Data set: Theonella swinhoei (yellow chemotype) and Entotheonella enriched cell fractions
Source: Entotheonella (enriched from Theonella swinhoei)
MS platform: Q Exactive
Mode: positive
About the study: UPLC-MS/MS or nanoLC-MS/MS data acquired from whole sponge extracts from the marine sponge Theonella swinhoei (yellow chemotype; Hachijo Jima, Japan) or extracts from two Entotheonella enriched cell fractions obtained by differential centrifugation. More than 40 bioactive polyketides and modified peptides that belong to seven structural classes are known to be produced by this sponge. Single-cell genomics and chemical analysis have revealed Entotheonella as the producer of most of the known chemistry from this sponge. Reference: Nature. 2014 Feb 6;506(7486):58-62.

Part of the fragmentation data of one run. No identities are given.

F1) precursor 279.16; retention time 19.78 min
Ion m/z | RA
179.000 | 999
149.023 | 500
160.990 | 450
118.943 | 163
136.953 | 129
109.032 | 69
180.003 | 62
81.001 | 59
177.005 | 45
150.027 | 44
197.011 | 30
161.992 | 28
90.948 | 24
158.994 | 23
230.868 | 22
116.964 | 21

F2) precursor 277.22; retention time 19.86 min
Ion m/z | RA
149.023 | 999
109.032 | 189
81.001 | 163
177.005 | 127
158.994 | 59
249.188 | 45
151.078 | 33
123.048 | 33
193.126 | 32
219.048 | 28
129.055 | 26
176.985 | 26
161.099 | 24

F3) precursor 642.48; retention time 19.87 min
Ion m/z | RA
642.479 | 999
133.086 | 682
624.468 | 670
173.060 | 571
227.200 | 407
255.232 | 404
448.363 | 310
175.075 | 264
625.472 | 235
492.390 | 214
167.070 | 213
239.128 | 210
169.101 | 193
285.112 | 188
177.112 | 184
404.337 | 172
580.442 | 164
197.117 | 158
536.416 | 148
179.107 | 146
430.353 | 139
195.081 | 134

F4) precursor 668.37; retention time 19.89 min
Ion m/z | RA
359.028 | 999
173.060 | 517
211.148 | 439
360.029 | 374
169.101 | 274
255.138 | 267
175.076 | 255
361.026 | 251
285.009 | 230
167.056 | 214
225.043 | 209
239.128 | 193
197.117 | 185
167.070 | 178
241.144 | 176
179.107 | 162
285.111 | 151
151.112 | 151
239.095 | 145
299.061 | 139
195.081 | 136
177.112 | 126

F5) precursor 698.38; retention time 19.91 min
Ion m/z | RA
227.200 | 999
173.060 | 486
197.096 | 343
225.092 | 253
287.127 | 246
169.101 | 244
175.076 | 237
215.107 | 224
241.144 | 189
197.117 | 182
239.128 | 179
167.070 | 170
177.112 | 167
179.107 | 157
285.111 | 136
241.122 | 132
151.112 | 129
259.132 | 123
149.060 | 123
243.101 | 121
171.117 | 120
195.081 | 115

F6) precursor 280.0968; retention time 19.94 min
Ion m/z | RA
179.000 | 999
149.023 | 824
118.943 | 451
160.990 | 433
136.953 | 408
57.071 | 126
150.027 | 78
180.003 | 68
90.948 | 65
177.005 | 39
197.011 | 32
230.868 | 32
161.992 | 31
72.938 | 31
148.991 | 25
95.086 | 23
131.987 | 22
116.964 | 20
116.948 | 20

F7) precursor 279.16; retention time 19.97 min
Ion m/z | RA
179.000 | 999
149.023 | 536
160.990 | 441
118.943 | 167
136.953 | 131
109.032 | 72
81.001 | 65
180.003 | 60
150.027 | 50
177.005 | 46
197.011 | 33
161.992 | 25
90.948 | 24
230.868 | 22
158.994 | 22

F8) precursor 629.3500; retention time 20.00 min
Ion m/z | RA
227.201 | 999
228.204 | 174
133.086 | 136
173.060 | 112
171.138 | 61
175.076 | 51
199.169 | 47
239.128 | 40
167.071 | 37
187.112 | 34
149.060 | 34
169.101 | 34
177.113 | 33
285.111 | 33
409.162 | 32
241.144 | 30
197.118 | 28
195.081 | 27
179.107 | 26
217.086 | 25
151.075 | 22
241.086 | 22

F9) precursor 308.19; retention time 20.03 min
Ion m/z | RA
149.023 | 999
177.055 | 159
150.027 | 95
71.086 | 56
98.985 | 40

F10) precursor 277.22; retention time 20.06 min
Ion m/z | RA
149.023 | 999
109.032 | 187
81.001 | 160
177.005 | 113
158.994 | 53
249.188 | 41
193.125 | 33
151.078 | 32
123.048 | 28
176.985 | 26
129.055 | 25
219.048 | 24
161.099 | 23
235.169 | 21
221.117 | 20

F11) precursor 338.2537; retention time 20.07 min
Ion m/z | RA
171.138 | 999
178.123 | 180
172.141 | 128
57.071 | 107
254.888 | 55
89.060 | 38
236.878 | 27
149.023 | 23

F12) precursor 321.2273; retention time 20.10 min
Ion m/z | RA
171.138 | 999
57.071 | 138
172.141 | 124
226.893 | 66
253.880 | 51
149.023 | 40
208.883 | 36
73.029 | 29
89.060 | 28
218.868 | 25
145.065 | 24
221.047 | 24
109.102 | 22
155.060 | 22
81.071 | 21
95.086 | 21
